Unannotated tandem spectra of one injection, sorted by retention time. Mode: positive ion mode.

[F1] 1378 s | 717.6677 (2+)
95.0854	52
105.0697	971
106.0732	70
117.0693	175
122.0967	190
131.0853	181
143.0851	44
145.1012	97
155.0850	52
157.1006	59
173.1324	62
185.1335	42
195.1170	42
355.2964	141
358.3093	64
359.3145	54
365.2800	40
367.3007	49
372.3267	283
382.3093	231
384.3258	999
385.3288	300
386.3412	306
387.3443	431
399.3351	230
400.3186	159
401.3524	406
402.3543	129
403.3656	95
404.3697	77
417.3454	312
484.7498	44
663.5783	91
681.5934	64

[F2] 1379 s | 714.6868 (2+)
105.0698	431
122.0965	57
384.3236	77
385.3277	72
386.3414	999
403.3689	175
414.3731	111
415.3774	145

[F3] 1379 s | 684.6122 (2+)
75.3032	44
83.0852	49
91.9976	101
95.0858	52
99.9963	43
100.1120	402
101.1154	201
105.0698	532
106.0733	58
117.0696	232
117.1384	77
118.0721	51
122.0960	73
131.0854	273
132.0885	80
139.6789	45
145.1012	130
187.1479	54
201.1635	67
355.2974	153
355.3409	47
356.3030	125
365.3581	104
366.3620	68
381.3818	150
382.3864	440
383.3901	401
384.3261	717
384.3920	211
385.3284	999
386.3399	201
387.3462	81
391.9734	48
401.3546	226
402.3542	348
648.6371	530

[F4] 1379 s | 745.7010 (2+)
60.0558	50
60.0809	97
91.9912	77
95.0851	50
105.0698	467
106.0734	80
117.0701	127
122.0965	77
131.0852	223
143.0861	42
274.4603	42
336.5987	41
355.3005	179
356.3051	55
367.2994	71
384.2754	65
384.3255	999
385.3288	377
386.3415	420
387.3454	462
401.3530	614
402.3542	176
403.3659	103
404.3705	96
595.5809	47
665.5984	170
668.6201	54

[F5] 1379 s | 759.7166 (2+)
53.4008	43
53.7744	43
58.0653	54
59.0605	999
61.2526	49
64.2843	47
65.4117	62
69.5610	48
74.0963	685
97.0758	93
105.0699	212
117.0695	73
131.0856	74
136.9468	60
138.3596	54
180.5024	60
194.2055	59
272.7336	59
296.2314	69
349.7800	67
356.3018	77
384.3266	325
385.3307	299
386.3391	123
387.3428	79
401.3502	137
402.3532	108
414.3722	299
415.3760	356
635.7711	62
731.2820	73

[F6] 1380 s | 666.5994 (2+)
83.0854	56
100.1120	999
101.1153	145
117.1385	215
364.3573	113
365.3600	156
366.3730	126
367.3764	153
381.3835	527
382.3865	709
383.3992	511
384.4021	657
648.6476	754

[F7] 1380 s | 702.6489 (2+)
105.0698	315
106.0731	62
117.0698	186
118.0732	44
122.0962	70
131.0854	228
132.0890	64
145.1008	80
355.2975	100
356.3012	128
358.3104	180
367.2991	42
368.3028	48
375.3353	47
384.3256	799
385.3290	999
401.3522	345
402.3553	432
666.6034	164

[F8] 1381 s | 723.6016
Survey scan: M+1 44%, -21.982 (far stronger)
59.0493	18
59.0604	40
69.0560	22
72.9742	17
91.9978	41
245.9091	20
275.0898	20
395.8378	23
518.4305	25
723.5992	999

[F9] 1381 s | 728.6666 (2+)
91.9917	49
105.0698	373
117.0698	154
122.0959	47
131.0855	160
145.1017	78
215.1800	50
355.2985	109
367.2957	55
382.3881	79
383.3908	41
384.3255	999
386.3412	258
401.3521	486
403.3657	43
525.4175	40
598.8251	56
598.9156	44
647.6367	51

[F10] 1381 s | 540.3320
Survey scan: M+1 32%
56.1542	595
64.2668	655
82.8472	710
102.2252	687
180.0168	872
305.9516	999

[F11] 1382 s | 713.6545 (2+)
105.0697	617
117.0698	79
122.0961	115
131.0858	149
145.1009	69
355.2977	84
384.3256	550
386.3396	178
401.3531	146
412.3549	75
414.3195	60
414.3726	999
431.3995	135
695.6479	46

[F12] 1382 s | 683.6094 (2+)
81.0700	40
100.1120	636
101.1151	151
105.0698	355
117.0696	153
117.1384	108
131.0853	244
145.1006	82
355.2978	120
364.3588	104
365.3607	213
366.3629	150
367.2990	71
381.3838	395
382.3866	899
383.3903	598
384.3253	999
401.3524	297
647.6350	921

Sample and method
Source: Homo sapiens
MS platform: Thermo Q Exactive Orbitrap
This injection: time: 24 hours; genotype: wild type; method: reversed phase C30, positive mode; strain: A549; material: lung cancer cells; sample source: A549 cell line
Dataset: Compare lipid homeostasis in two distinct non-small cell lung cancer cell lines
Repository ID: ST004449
